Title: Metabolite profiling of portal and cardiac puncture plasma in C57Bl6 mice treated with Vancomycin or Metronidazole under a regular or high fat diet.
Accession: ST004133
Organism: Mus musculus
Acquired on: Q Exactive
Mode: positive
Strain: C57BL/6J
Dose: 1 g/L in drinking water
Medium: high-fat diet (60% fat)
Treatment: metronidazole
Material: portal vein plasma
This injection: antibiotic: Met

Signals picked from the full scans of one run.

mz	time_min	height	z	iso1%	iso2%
353.245	1.71	3.4e6	1	29	-
434.272	1.72	1.2e7	1	22	3
417.245	1.72	4.9e6	1	18	-
520.345	1.73	3.8e7	1	28	6
460.287	1.73	1.4e7	1	27	-
485.308	1.73	1.0e7	1	29	6
503.318	1.73	4.8e6	1	26	5
525.300	1.73	3.2e6	1	30	6
420.256	1.73	4.4e6	1	22	3
403.230	1.73	3.8e6	1	13	-
489.303	1.73	3.2e6	1	26	5
507.333	1.73	3.0e6	1	22	-
492.314	1.74	1.8e7	1	26	5
506.329	1.74	1.1e7	-	-	-
432.256	1.74	9.0e6	1	23	-
446.271	1.74	6.1e6	-	-	-
457.276	1.74	5.0e6	1	16	-
475.287	1.74	4.7e6	1	23	5
406.241	1.74	3.8e6	1	20	-
389.214	1.74	3.6e6	1	16	-
303.214	1.76	1.1e7	1	18	2
285.204	1.76	6.6e6	1	18	-
443.261	1.76	6.0e6	1	21	-
418.240	1.76	4.2e6	1	26	-
478.298	1.76	9.5e6	1	24	5
429.245	1.77	5.4e6	1	14	4
404.224	1.77	3.5e6	1	24	-
289.199	1.77	1.0e7	1	16	2
464.282	1.77	8.4e6	1	24	4
271.188	1.77	6.4e6	1	14	-
450.266	1.78	3.9e6	1	23	-
171.100	1.79	1.1e7	1	8	-
189.111	1.79	5.5e6	1	12	-
275.183	1.79	1.8e8	1	16	1
257.173	1.79	1.2e8	1	15	1
361.255	1.79	7.1e7	1	21	3
343.245	1.79	6.9e7	1	20	2
292.209	1.79	8.5e6	1	14	-
259.188	1.79	8.0e6	1	16	-
125.095	1.79	3.0e6	1	10	-
297.165	1.80	9.3e6	1	14	-
383.237	1.80	5.3e6	1	20	-
243.157	1.81	7.6e6	1	16	-
347.240	1.81	5.4e6	1	18	-
281.136	1.81	3.9e6	1	18	-
415.208	1.82	8.0e7	1	25	4
432.235	1.82	5.8e7	1	26	4
329.229	1.82	8.7e6	1	20	3
261.168	1.82	7.5e6	1	15	-
119.085	1.82	6.7e6	1	11	-
212.019	1.82	4.2e6	1	12	11
460.266	1.82	3.6e6	-	-	-
269.173	1.82	3.2e6	1	22	-
226.179	1.83	5.1e6	-	-	-
338.339	1.83	4.1e6	1	22	-
228.194	1.83	4.1e6	1	15	-
378.282	1.83	3.2e6	1	21	-
315.214	1.84	1.7e8	1	19	2
229.142	1.84	2.6e7	1	12	1
247.152	1.84	1.4e7	1	15	-
355.206	1.84	7.7e6	1	19	-
350.251	1.84	3.8e6	1	22	-
333.224	1.84	2.3e7	1	17	2
295.149	1.84	4.2e6	1	15	-
213.147	1.84	4.1e6	1	18	-
273.168	1.85	1.9e8	1	15	1
255.157	1.85	3.0e7	1	14	-
271.152	1.85	1.3e7	1	16	11
288.178	1.85	3.6e6	1	13	-
123.080	1.85	3.1e6	-	-	-
290.194	1.85	1.6e7	1	15	2
318.225	1.86	7.5e6	1	19	-
301.198	1.87	2.7e7	1	18	2
319.209	1.87	1.3e7	1	15	2
215.126	1.87	5.2e6	1	12	39
241.142	1.87	1.2e7	1	15	2
460.213	1.87	4.9e6	1	28	-
173.080	1.87	2.9e6	1	8	-
259.152	1.88	5.4e7	1	14	1
276.178	1.88	4.7e6	1	15	-
265.001	1.88	2.3e7	1	4	-
216.122	1.88	2.0e7	1	10	1
199.095	1.88	1.5e7	1	10	-
201.111	1.88	4.2e6	1	14	-
123.080	1.89	6.1e6	-	-	-
327.175	1.89	4.3e6	1	17	-
287.183	1.89	1.4e8	1	17	2
202.106	1.89	5.9e7	1	9	1
185.080	1.89	7.6e6	1	11	-
322.220	1.89	5.0e6	1	17	-
159.064	1.89	3.9e6	1	8	-
305.193	1.90	1.5e7	1	17	2
315.131	1.90	4.0e6	1	16	-
225.111	1.90	5.5e6	1	17	-
245.136	1.90	1.0e8	1	13	1
227.126	1.90	6.5e7	1	12	1
262.163	1.90	1.5e7	1	14	1
243.121	1.90	5.6e6	1	17	13
260.147	1.90	3.2e6	1	14	-
187.095	1.91	9.7e7	1	10	1
169.085	1.91	4.8e7	1	10	1
204.122	1.91	2.7e7	1	9	-
151.074	1.91	2.3e7	1	10	-
123.080	1.91	2.2e7	1	10	-
141.090	1.91	4.9e6	1	10	-
308.204	1.91	3.3e6	1	14	-
195.101	1.91	2.8e6	1	11	-
213.111	1.92	3.6e7	1	11	1
230.137	1.92	1.1e7	1	10	-
291.178	1.92	5.5e6	1	16	-
231.121	1.92	1.7e7	1	12	-
255.111	1.92	2.9e6	-	-	-
217.106	1.93	7.9e6	1	11	-
686.463	1.93	4.4e7	1	40	9
228.194	1.93	1.4e7	1	15	-
372.125	1.93	1.0e7	1	19	3
498.285	1.93	5.0e6	1	27	-
480.275	1.93	4.4e6	1	30	-
301.116	1.94	3.3e6	1	20	-
214.179	1.94	2.9e6	1	17	-
426.318	1.94	5.3e6	1	25	5
163.132	1.94	3.3e6	1	9	-
231.071	1.98	9.8e6	1	7	1
74.096	2.01	4.1e6	-	-	-
74.096	2.03	4.2e6	1	5	-
301.116	2.31	4.2e6	1	16	2
333.142	2.31	3.3e6	1	18	-
228.194	2.32	3.5e7	1	14	1
214.179	2.33	9.3e6	1	12	-
207.158	2.33	4.2e6	1	13	9
244.189	2.33	4.2e6	1	15	-
226.179	2.33	2.9e6	1	13	7
231.071	2.33	1.7e7	1	8	1
188.066	2.33	9.8e6	1	7	1
199.045	2.33	2.9e6	1	7	-
188.065	2.51	8.8e6	1	7	1
287.194	2.59	7.6e6	-	-	-
172.071	2.64	3.8e7	1	7	1
127.049	2.84	6.9e6	-	-	-
127.049	2.97	5.7e6	-	-	-
113.034	3.01	5.5e6	-	-	-
220.116	3.01	5.0e6	-	-	-
426.318	3.11	4.9e6	-	-	-
686.463	3.24	1.3e7	1	39	9
616.171	3.37	1.3e7	1	40	8
124.086	3.38	4.2e6	1	6	-
669.174	3.39	1.0e7	1	40	34
159.050	3.62	6.8e6	1	4	-
123.055	3.73	3.8e7	1	6	-
175.086	3.84	3.2e6	-	-	-
175.086	3.90	4.3e6	1	11	1
151.096	3.90	3.4e6	-	-	-
90.054	4.09	2.9e6	-	-	-
90.054	4.14	9.9e6	1	3	-
133.060	4.15	5.2e7	1	0	1
115.050	4.15	3.4e7	1	5	-
473.836	4.15	3.1e6	1	10	-
477.832	4.15	8.7e6	-	-	-
475.834	4.15	8.7e6	-	-	-
90.054	4.18	9.3e6	-	-	-
245.075	4.24	5.5e6	1	11	-
195.122	4.28	6.2e6	-	-	-
153.065	4.33	3.6e6	1	7	1
74.096	4.54	3.3e6	1	5	-
139.049	4.54	6.1e6	1	6	1
74.096	4.55	3.3e6	-	-	-
74.096	4.59	3.0e6	-	-	-
79.021	4.66	3.0e7	-	-	-
244.062	4.66	4.1e6	-	-	-
130.158	4.67	2.8e6	-	-	-
81.016	4.68	3.7e7	-	-	-
157.034	4.68	1.7e7	-	-	-
480.274	4.70	1.6e7	1	30	-
533.322	4.70	1.4e7	1	31	5
498.285	4.70	7.1e6	1	30	-
79.017	4.70	6.1e6	-	-	-
516.296	4.70	5.8e6	1	39	-
81.016	4.71	1.4e8	-	-	-
80.020	4.71	2.5e7	1	2	-
79.021	4.73	3.3e9	-	-	-
74.096	4.73	5.2e6	-	-	-
81.016	4.75	1.9e8	1	2	-
79.018	4.76	2.7e7	-	-	-
81.016	4.77	1.8e8	-	-	-
79.021	4.79	3.7e9	1	0	5
157.034	4.79	3.3e8	1	4	9
80.024	4.79	8.1e7	1	11	-
80.020	4.79	3.1e7	-	-	-
158.034	4.79	5.0e6	-	-	-
120.047	4.79	5.1e6	-	-	-
81.025	4.82	7.9e6	-	-	-
79.021	4.83	3.1e9	-	-	-
79.021	4.84	3.0e9	-	-	-
81.025	4.84	6.4e6	-	-	-
80.027	4.85	3.3e6	-	-	-
81.025	4.86	6.4e6	-	-	-
79.021	4.87	2.5e9	-	-	-
81.025	4.89	4.7e6	-	-	-
80.020	4.91	1.4e7	-	-	-
79.021	4.92	1.7e9	-	-	-
81.016	4.93	8.9e7	-	-	-
533.322	4.95	9.1e6	1	32	7
498.285	4.95	2.8e6	1	32	-
198.096	4.96	2.1e7	-	-	-
180.086	4.96	8.5e6	-	-	-
79.024	4.96	2.9e6	-	-	-
79.019	4.97	4.8e6	-	-	-
203.051	4.98	2.7e7	1	6	1
81.016	4.98	4.1e7	-	-	-
153.065	5.00	2.5e7	1	8	-
79.021	5.00	7.4e8	-	-	-
627.529	5.01	1.8e7	1	48	10
80.020	5.06	3.4e6	-	-	-
603.531	5.08	3.0e6	1	47	16
81.016	5.11	1.6e7	-	-	-
79.021	5.14	2.8e8	-	-	-
81.016	5.16	1.1e7	-	-	-
79.021	5.21	2.0e8	-	-	-
257.073	5.22	1.1e7	1	8	-
74.096	5.24	2.9e6	-	-	-
79.021	5.27	1.6e8	-	-	-
81.017	5.27	7.8e6	-	-	-
74.096	5.27	3.1e6	-	-	-
81.016	5.29	6.8e6	-	-	-
79.021	5.34	1.3e8	-	-	-
79.021	5.37	1.1e8	-	-	-
74.096	5.37	3.1e6	-	-	-
81.016	5.38	5.5e6	-	-	-
79.021	5.40	1.0e8	-	-	-
79.021	5.42	9.7e7	-	-	-
201.983	5.44	6.8e6	1	3	9
79.021	5.45	9.0e7	-	-	-
79.021	5.46	8.6e7	-	-	-
79.021	5.48	8.3e7	-	-	-
776.551	5.49	5.6e6	1	50	-
752.551	5.51	3.6e6	1	46	-
748.520	5.53	5.4e6	1	46	-
79.021	5.55	6.0e7	-	-	-
778.567	5.56	3.4e6	1	49	-
326.375	5.56	1.9e7	1	23	3
769.550	5.56	3.0e6	-	-	-
766.530	5.56	2.9e6	1	46	-
768.546	5.58	6.6e6	-	-	-
764.515	5.58	6.8e6	1	46	-
79.021	5.59	5.9e7	1	2	-
740.516	5.60	3.1e6	1	47	-
360.359	5.62	5.0e6	1	26	3
298.344	5.62	6.3e6	1	19	-
742.532	5.64	2.8e6	1	45	-
744.547	5.65	7.4e6	1	46	17
332.328	5.66	2.4e7	1	24	3
74.096	5.67	2.9e6	-	-	-
79.021	5.67	5.2e7	-	-	-
716.516	5.67	3.2e6	1	43	29
74.096	5.69	2.9e6	-	-	-
304.297	5.71	4.5e6	1	21	3
494.209	5.71	1.0e7	-	-	-
74.096	5.73	3.3e6	-	-	-
79.021	5.81	4.6e7	1	2	-
74.096	5.82	3.8e6	-	-	-
79.021	5.82	4.4e7	-	-	-
130.158	5.83	3.0e6	-	-	-
130.158	5.88	3.3e6	-	-	-
79.021	5.89	4.1e7	1	0	-
79.021	5.90	3.8e7	1	2	-
130.158	5.90	3.5e6	-	-	-
74.096	5.92	4.1e6	-	-	-
130.158	5.92	3.5e6	-	-	-
79.021	5.92	3.7e7	-	-	-
214.251	5.95	2.3e7	1	14	1
309.055	5.95	7.4e6	1	10	8
74.096	5.95	4.3e6	-	-	-
79.021	5.97	3.6e7	1	2	-
130.158	6.02	2.3e7	-	-	-
244.091	6.02	3.0e6	1	9	-
266.073	6.02	2.9e6	1	11	-
387.081	6.05	1.3e8	1	19	8
130.158	6.06	1.0e8	1	8	-
131.162	6.08	8.5e6	1	4	-
203.138	6.09	8.7e6	1	10	1
74.096	6.10	4.9e6	1	6	-
79.021	6.10	3.2e7	1	0	5
74.096	6.12	4.4e6	-	-	-
112.050	6.12	4.0e6	1	4	-
455.185	6.13	3.2e6	1	20	3
79.021	6.13	2.8e7	1	0	-
74.096	6.14	4.8e6	-	-	-
74.096	6.16	4.6e6	-	-	-
79.021	6.16	2.6e7	1	0	-
74.096	6.17	5.0e6	-	-	-
104.061	6.19	5.7e6	-	-	-
150.057	6.19	2.8e6	1	6	-
126.021	6.21	1.0e7	-	-	-
543.236	6.21	3.1e6	1	26	-
246.077	6.23	1.7e7	-	-	-
188.025	6.23	8.1e6	-	-	-
126.021	6.24	4.7e7	-	-	-
121.087	6.24	5.2e6	-	-	-
167.015	6.24	4.8e6	-	-	-
187.021	6.24	9.5e7	-	-	-
247.069	6.24	7.3e6	-	-	-
103.053	6.24	5.5e6	1	15	-
204.048	6.25	7.0e9	1	8	4
245.074	6.25	1.6e8	-	-	-
228.047	6.25	3.6e7	1	14	7
104.061	6.25	2.0e7	1	11	-
417.128	6.25	3.2e6	-	-	-
222.058	6.25	6.9e6	-	-	-
118.064	6.25	2.9e6	-	-	-
189.017	6.26	3.7e6	-	-	-
329.061	6.26	1.4e8	1	11	9
579.089	6.26	4.9e6	-	-	-
704.101	6.27	5.1e6	1	15	-
230.083	6.27	3.4e6	-	-	-
126.021	6.29	2.8e8	1	0	4
251.035	6.29	4.0e7	1	4	9
127.024	6.29	6.1e6	-	-	-
501.063	6.30	4.0e6	1	14	21
167.048	6.30	3.0e6	-	-	-
152.106	6.31	3.7e6	1	12	-
526.290	6.31	3.5e6	1	31	-
148.003	6.31	8.9e6	-	-	-
79.021	6.32	2.2e7	-	-	-
135.080	6.32	9.5e6	-	-	-
74.096	6.32	5.6e6	1	7	-
79.021	6.34	2.0e7	-	-	-
216.068	6.34	5.2e6	1	10	-
74.096	6.35	5.9e6	-	-	-
79.021	6.36	1.9e7	-	-	-
526.290	6.38	2.9e6	-	-	-
202.052	6.40	2.1e8	1	8	-
482.321	6.40	7.8e6	1	27	4
502.290	6.40	3.5e6	1	24	-
403.096	6.40	1.1e7	1	18	9
185.026	6.40	6.5e6	1	8	-
243.078	6.41	1.5e7	1	10	-
226.052	6.41	3.2e6	1	12	-
604.141	6.41	3.2e6	1	29	-
413.284	6.42	2.0e7	1	20	3
79.021	6.43	1.8e7	1	3	-
79.021	6.45	1.8e7	-	-	-
397.289	6.45	5.3e6	1	21	2
478.290	6.45	3.4e6	1	29	-
79.021	6.46	1.6e7	-	-	-
454.289	6.46	6.7e6	1	23	-
309.178	6.49	1.9e8	1	17	2
331.160	6.49	1.1e7	1	16	2
427.300	6.49	1.5e8	1	23	3
79.021	6.52	1.4e7	-	-	-
79.021	6.54	1.5e7	-	-	-
114.065	6.54	8.6e6	-	-	-
74.096	6.54	6.2e6	-	-	-
445.310	6.57	1.6e7	1	21	3
79.021	6.57	1.3e7	-	-	-
136.047	6.57	3.9e6	-	-	-
114.066	6.58	5.7e7	1	5	-
227.124	6.58	3.2e6	1	8	-
79.021	6.59	9.8e6	-	-	-
79.021	6.62	7.4e6	-	-	-
86.949	6.65	4.7e6	-	-	-
205.096	6.65	2.6e7	1	11	1
188.069	6.65	1.3e7	1	11	1
782.562	6.66	1.7e8	1	50	-
86.950	6.66	6.3e6	-	-	-
87.061	6.66	3.1e6	-	-	-
86.948	6.66	4.9e6	-	-	-
780.547	6.66	4.5e6	1	51	-
768.582	6.66	3.0e6	1	52	-
79.021	6.68	7.0e6	-	-	-
784.576	6.69	5.3e7	1	47	-
87.507	6.69	3.0e6	-	-	-
786.593	6.70	2.2e8	1	48	17
87.397	6.70	7.7e6	-	-	-
87.397	6.70	5.9e6	-	-	-
87.509	6.70	3.8e6	-	-	-
87.398	6.70	8.1e6	-	-	-
87.508	6.70	2.9e6	-	-	-
429.315	6.70	3.6e6	1	22	4
84.282	6.71	3.4e6	-	-	-
772.578	6.72	4.3e6	1	50	27
756.547	6.73	6.7e6	1	48	-
84.283	6.73	9.2e6	-	-	-
84.394	6.74	5.0e6	-	-	-
758.562	6.75	3.1e8	1	47	29
84.283	6.75	1.2e7	-	-	-
84.282	6.75	8.6e6	-	-	-
84.395	6.75	5.4e6	-	-	-
84.283	6.76	1.2e7	-	-	-
84.393	6.76	3.8e6	-	-	-
84.283	6.77	1.1e7	-	-	-
762.587	6.77	9.3e6	-	-	-
746.599	6.78	3.3e6	1	46	14
732.548	6.78	6.7e6	1	47	-
763.594	6.78	3.1e6	1	23	6
734.563	6.80	2.5e7	1	45	10
74.096	6.80	6.0e6	-	-	-
158.091	6.81	3.3e6	1	7	-
79.021	6.83	8.6e6	-	-	-
166.085	6.84	6.3e7	1	10	-
120.080	6.85	1.4e7	1	8	-
